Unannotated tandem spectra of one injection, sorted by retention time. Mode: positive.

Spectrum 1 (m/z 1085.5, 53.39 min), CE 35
  317.2;14
  1085.9;100

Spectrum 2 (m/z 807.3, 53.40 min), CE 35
  613.3;27
  645.1;15
  684.3;6
  775.3;100

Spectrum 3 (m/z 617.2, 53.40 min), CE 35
  274.4;44
  293.0;94
  309.8;42
  335.6;58
  417.9;59
  437.4;89
  441.3;100
  492.2;83
  517.3;52
  581.3;65

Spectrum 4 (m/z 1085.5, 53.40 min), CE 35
  564.1;57
  802.6;44
  820.2;100
  831.0;64
  939.5;25
  1050.2;74
  1085.8;41

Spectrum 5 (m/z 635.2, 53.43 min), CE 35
  188.4;27
  306.8;28
  332.2;34
  398.4;20
  467.6;32
  576.4;18
  577.7;17
  607.5;36
  608.5;12
  617.3;100

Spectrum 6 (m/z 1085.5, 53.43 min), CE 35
  356.3;34
  724.8;13
  777.4;64
  782.7;12
  801.8;54
  864.2;21
  939.7;8
  1041.1;78
  1067.4;100

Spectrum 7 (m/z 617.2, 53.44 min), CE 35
  213.1;17
  238.9;14
  293.0;20
  317.3;11
  455.4;20
  466.1;12
  492.2;100
  510.1;18
  581.1;19
  599.8;13

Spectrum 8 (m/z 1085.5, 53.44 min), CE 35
  436.0;17
  441.3;52
  468.1;40
  639.9;48
  786.4;28
  939.4;95
  940.4;100

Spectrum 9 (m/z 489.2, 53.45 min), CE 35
  164.9;5
  255.1;6
  272.1;6
  272.8;33
  308.2;12
  309.0;83
  325.0;5
  326.8;11
  470.2;22
  470.8;100

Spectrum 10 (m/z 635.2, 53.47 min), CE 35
  179.4;35
  301.2;19
  343.1;27
  397.4;70
  455.4;15
  553.1;17
  592.7;49
  608.7;21
  615.2;21
  617.2;100

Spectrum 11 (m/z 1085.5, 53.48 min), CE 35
  468.4;50
  614.4;46
  733.2;28
  816.5;29
  837.9;100
  863.4;21
  923.5;71
  939.7;64
  1067.4;72
  1085.9;35

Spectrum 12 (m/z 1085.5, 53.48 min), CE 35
  472.4;71
  531.4;26
  617.4;31
  776.5;100
  816.5;65
  908.7;47
  941.0;59
  942.8;22
  986.0;35
  1068.5;87

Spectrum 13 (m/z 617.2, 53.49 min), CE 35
  261.1;17
  267.1;8
  273.0;13
  293.0;18
  315.3;8
  351.2;9
  418.7;13
  475.5;18
  492.2;100
  599.4;17

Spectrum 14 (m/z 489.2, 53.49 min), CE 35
  254.9;7
  272.8;28
  290.9;6
  308.9;82
  326.9;10
  470.2;17
  470.8;100

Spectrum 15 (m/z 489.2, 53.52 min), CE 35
  255.0;6
  272.2;6
  272.8;23
  290.9;6
  308.9;75
  326.8;7
  470.1;7
  470.8;100

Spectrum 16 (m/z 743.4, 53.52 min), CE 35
  277.0;46
  400.2;100
  560.4;31
  581.2;46
  584.2;66
  597.3;24
  657.3;85
  683.4;41

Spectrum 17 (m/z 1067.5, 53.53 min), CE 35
  309.6;47
  432.0;41
  468.1;100
  469.5;54
  470.4;42
  715.4;58
  759.1;60
  801.1;68
  905.6;51
  919.5;49

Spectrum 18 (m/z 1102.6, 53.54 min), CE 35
  357.1;55
  466.1;27
  468.1;80
  506.0;66
  587.3;84
  760.7;74
  816.4;89
  1083.5;100
  1084.5;43

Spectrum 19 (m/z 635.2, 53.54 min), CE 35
  293.0;27
  294.3;17
  308.7;14
  419.9;19
  437.6;13
  455.1;18
  473.5;14
  489.5;22
  582.0;13
  617.8;100

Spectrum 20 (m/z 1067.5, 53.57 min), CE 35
  469.0;62
  470.4;53
  590.3;80
  782.0;99
  852.5;100
  863.6;36
  920.6;88
  965.0;37
  993.9;54
  1023.3;60

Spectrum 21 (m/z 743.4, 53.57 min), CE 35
  229.0;40
  251.1;32
  286.7;34
  334.6;32
  336.2;39
  541.3;32
  542.3;100
  580.4;33
  699.1;30
  726.9;28

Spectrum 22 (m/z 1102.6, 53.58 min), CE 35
  784.8;24
  863.6;29
  955.7;100
  956.4;19
  997.7;73
  1084.1;80
  1084.8;18
  1102.8;27

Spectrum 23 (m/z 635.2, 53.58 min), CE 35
  229.3;42
  307.5;72
  347.1;42
  376.3;100
  379.0;84
  419.4;86
  474.5;39
  589.7;49
  618.0;95

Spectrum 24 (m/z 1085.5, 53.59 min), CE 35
  652.2;14
  795.6;86
  815.5;13
  860.9;44
  915.6;12
  925.1;22
  940.6;23
  997.3;86
  1043.2;32
  1071.5;100

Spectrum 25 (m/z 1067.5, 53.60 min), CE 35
  397.0;25
  435.0;14
  470.5;80
  724.0;14
  758.8;76
  863.8;40
  921.3;100
  1023.3;27
  1024.5;23
  1049.6;72

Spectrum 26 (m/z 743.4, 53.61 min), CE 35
  211.3;24
  292.4;23
  335.2;17
  381.4;24
  502.0;26
  544.1;16
  580.5;100
  595.1;17
  699.2;89
  725.3;17

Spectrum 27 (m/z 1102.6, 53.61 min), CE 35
  490.2;16
  506.7;44
  633.3;74
  769.7;22
  789.8;100
  818.2;27
  880.9;55
  975.4;92
  1082.9;37
  1102.9;26

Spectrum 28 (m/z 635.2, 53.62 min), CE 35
  348.4;19
  363.1;75
  466.7;25
  489.6;36
  500.8;48
  522.0;16
  532.8;30
  536.4;50
  562.9;100
  617.4;69

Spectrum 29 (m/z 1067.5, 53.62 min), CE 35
  470.2;27
  620.2;28
  621.5;21
  760.7;17
  833.2;100
  923.3;87

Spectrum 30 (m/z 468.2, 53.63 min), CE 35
  144.0;7
  270.2;5
  288.1;11
  306.1;62
  414.2;8
  432.2;35
  450.2;100

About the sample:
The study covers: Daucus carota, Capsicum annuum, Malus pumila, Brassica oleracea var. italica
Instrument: LTQ-FT (Thermo Fisher Scientific)
This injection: isolate: KDRI2022_SE62_KP008; organism: Capsicum annuum; tissue: fruit
Project: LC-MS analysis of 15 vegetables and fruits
